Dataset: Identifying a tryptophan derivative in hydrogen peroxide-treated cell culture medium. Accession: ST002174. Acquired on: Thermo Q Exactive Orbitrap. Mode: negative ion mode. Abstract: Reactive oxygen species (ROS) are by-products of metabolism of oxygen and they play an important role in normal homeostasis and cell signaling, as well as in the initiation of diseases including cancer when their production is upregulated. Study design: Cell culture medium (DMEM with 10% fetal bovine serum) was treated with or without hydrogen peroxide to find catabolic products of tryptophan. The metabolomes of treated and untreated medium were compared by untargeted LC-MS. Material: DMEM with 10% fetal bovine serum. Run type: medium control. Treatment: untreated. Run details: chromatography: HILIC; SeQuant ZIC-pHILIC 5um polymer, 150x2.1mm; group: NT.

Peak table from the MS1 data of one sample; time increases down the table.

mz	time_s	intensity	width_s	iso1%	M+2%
74.9667	1541	1.4e5	28	-	-
474.7304	1541	7.5e4	18	-	-
458.7561	1541	3.5e4	31	-	-
270.8486	1541	3.4e4	21	-	-
161.9565	1541	3.1e4	26	-	-
296.8239	1541	2.7e4	19	-	-
378.7698	1541	2.4e4	16	-	-
161.9437	1541	2.4e4	45	-	-
370.8051	1541	2.4e4	21	-	-
420.8001	1542	1.1e5	24	-	-
190.8817	1542	6.4e4	29	-	-
538.7290	1542	3.9e4	17	-	-
98.9657	1542	3.4e4	41	-	-
144.9535	1542	2.8e4	20	-	-
514.6842	1542	2.6e4	23	-	-
182.9096	1542	2.5e4	20	-	-
254.8626	1543	1.4e5	29	-	-
119.0005	1543	1.3e5	17	-	-
210.8814	1543	1.2e5	20	-	-
240.8571	1543	1.0e5	21	-	-
278.8517	1543	9.9e4	25	-	-
360.8622	1543	7.9e4	20	-	-
93.0178	1543	7.5e4	15	-	-
498.7751	1543	7.5e4	16	-	-
172.9252	1543	6.7e4	19	-	-
238.8848	1543	6.1e4	29	-	-
512.6861	1543	5.1e4	17	-	-
210.9257	1543	4.9e4	48	-	-
422.7982	1543	4.3e4	20	-	-
432.7381	1543	4.2e4	14	-	-
150.9585	1543	4.1e4	39	-	-
138.9905	1543	3.8e4	18	-	-
150.9461	1543	3.6e4	25	-	-
496.7123	1543	3.5e4	32	-	-
212.9055	1543	3.4e4	25	-	-
94.9927	1543	3.2e4	7	-	-
500.7727	1543	3.0e4	13	-	-
258.8844	1543	2.9e4	28	-	-
123.9795	1543	2.9e4	23	-	-
202.9009	1543	2.8e4	21	-	-
276.8949	1543	2.7e4	28	-	-
638.6863	1543	2.3e4	8	-	-
416.7644	1543	2.3e4	18	-	-
91.0389	1545	1.7e5	11	-	-
438.7720	1545	1.5e5	17	-	-
254.8715	1545	1.0e5	19	-	-
536.7312	1545	1.0e5	17	-	-
262.9038	1545	9.4e4	24	-	-
430.7399	1545	8.9e4	16	-	-
194.9487	1545	7.4e4	41	-	-
232.9049	1545	6.9e4	28	-	-
183.9646	1545	4.3e4	32	-	-
179.9288	1545	4.1e4	21	-	-
340.8139	1545	3.8e4	16	-	-
159.9644	1545	3.3e4	21	-	-
314.8511	1545	3.2e4	23	-	-
598.7320	1545	3.2e4	13	-	-
134.9690	1545	2.7e4	21	-	-
134.9149	1546	1.3e5	41	-	-
84.0081	1546	1.1e5	11	-	-
160.9110	1546	8.1e4	12	-	-
236.7942	1546	6.2e4	17	-	-
360.7979	1546	6.2e4	24	-	-
100.9636	1546	5.7e4	27	-	-
139.9441	1546	5.3e4	23	-	-
95.9673	1546	4.7e4	23	-	-
294.8515	1546	4.3e4	21	-	-
242.8948	1546	4.3e4	18	-	-
340.8302	1546	4.3e4	21	-	-
476.7284	1546	4.1e4	16	-	-
272.8281	1546	3.4e4	23	-	-
72.9571	1546	3.0e4	24	-	-
232.8924	1546	2.4e4	27	-	-
612.6432	1546	2.4e4	16	-	-
116.9352	1547	1.8e5	24	-	-
202.9174	1547	5.7e4	41	-	-
414.7662	1547	5.7e4	26	-	-
163.0616	1547	4.7e4	26	-	-
198.8534	1547	4.2e4	23	-	-
636.6879	1547	3.2e4	21	-	-
188.9022	1547	2.9e4	21	-	-
121.0508	1547	2.9e4	25	-	-
150.0663	1547	2.7e4	10	-	-
190.8912	1547	2.5e4	27	-	-
256.8696	1547	2.4e4	18	-	-
437.7771	1547	2.3e4	13	-	-
72.9801	1548	2.6e4	15	-	-
174.9144	1550	2.7e4	34	-	-
156.9386	1551	1.6e5	41	11	20
91.0290	1551	4.0e4	31	-	-
107.0352	1552	1.0e5	27	-	-
122.0349	1552	5.0e4	17	-	-
148.0506	1552	4.5e4	17	-	-
131.0353	1552	4.2e4	10	-	-
136.0506	1552	4.0e4	31	-	-
91.0050	1552	3.2e4	25	-	-
108.0192	1552	3.1e4	19	-	-
92.0243	1556	8.0e4	65	-	-
132.0556	1556	5.1e4	27	-	-
145.0510	1556	4.4e4	18	-	-
94.9961	1559	4.7e4	17	-	-
91.0055	1561	2.8e4	11	-	-
93.0178	1564	6.8e4	11	-	-
93.0178	1568	7.2e4	10	-	-
94.9626	1573	4.1e4	14	-	-
162.9390	1573	2.7e4	31	-	-
326.8517	1574	3.9e4	18	-	-
98.9657	1577	2.9e4	13	-	-
101.9798	1577	2.4e4	55	-	-
238.8886	1578	4.9e4	29	-	-
244.9057	1580	7.6e4	26	-	-
310.8779	1581	4.2e4	30	-	-
80.9641	1582	6.6e4	115	-	-
98.9657	1584	3.3e4	11	-	-
95.9846	1589	7.9e4	17	-	-
118.9410	1589	6.6e4	21	-	-
194.9517	1595	4.1e4	26	-	-
116.9275	1596	6.5e4	25	-	-
98.9657	1597	3.1e4	44	-	-
91.0051	1599	2.6e4	7	-	-
146.9650	1600	2.0e5	133	-	-
93.0178	1607	6.7e4	11	-	-
94.9631	1607	4.1e4	19	-	-
92.0243	1615	5.1e4	102	-	-
116.9275	1620	7.8e4	32	-	-
194.9517	1625	4.5e4	29	-	-
114.9353	1626	7.2e4	29	-	-
93.0179	1626	5.7e4	6	-	-
83.0240	1631	7.3e4	46	-	-
93.0178	1633	6.5e4	11	-	-
94.9967	1635	4.0e4	18	-	-
194.9393	1635	2.4e4	68	-	-
94.9625	1638	4.1e4	47	-	-
93.0178	1643	6.1e4	6	-	-
114.9360	1647	6.9e4	21	-	-
174.9541	1647	3.6e4	87	-	-
93.0178	1649	6.3e4	6	-	-
98.9657	1650	3.2e4	19	-	-
140.9646	1653	7.1e4	105	-	-
93.0179	1653	5.7e4	8	-	-
194.9393	1661	2.6e4	29	-	-
93.0179	1662	6.7e4	10	-	-
114.9352	1662	6.5e4	18	-	-
174.9541	1665	2.8e4	6	-	-
174.9541	1669	3.6e4	15	-	-
83.0240	1671	7.0e4	58	-	-
93.0178	1671	6.4e4	6	-	-
98.9657	1676	3.5e4	25	-	-
154.9465	1679	9.0e4	106	-	-
93.0178	1679	6.3e4	10	-	-
286.0472	1680	5.4e4	29	-	-
114.9354	1683	7.6e4	29	-	-
118.0080	1683	6.9e4	154	-	-
93.0179	1686	7.4e4	8	-	-
194.9393	1692	2.8e4	37	-	-
94.9967	1693	4.3e4	44	-	-
98.9658	1693	3.6e4	44	-	-
116.9275	1696	7.8e4	118	-	-
114.9354	1697	7.9e4	24	-	-
93.0178	1697	6.8e4	14	-	-
174.9541	1697	3.7e4	60	-	-
103.0390	1707	5.5e4	270	-	-
93.0178	1712	6.4e4	12	-	-
114.9354	1732	7.3e4	43	-	-
194.9393	1736	2.5e4	36	-	-
98.9657	1737	3.5e4	17	-	-
91.0389	1745	1.9e5	203	-	-
93.0178	1748	7.0e4	17	-	-
114.9363	1750	6.5e4	46	-	-
174.9541	1750	3.4e4	10	-	-
92.0243	1756	5.1e4	47	-	-
91.0389	1758	1.8e5	6	-	-
91.0389	1769	1.9e5	11	-	-
174.9541	1772	3.4e4	37	-	-
92.0243	1773	4.8e4	19	-	-
98.9657	1777	3.4e4	33	-	-
93.0178	1779	6.1e4	7	-	-
93.0179	1787	6.3e4	8	-	-
91.0389	1790	2.0e5	26	-	-
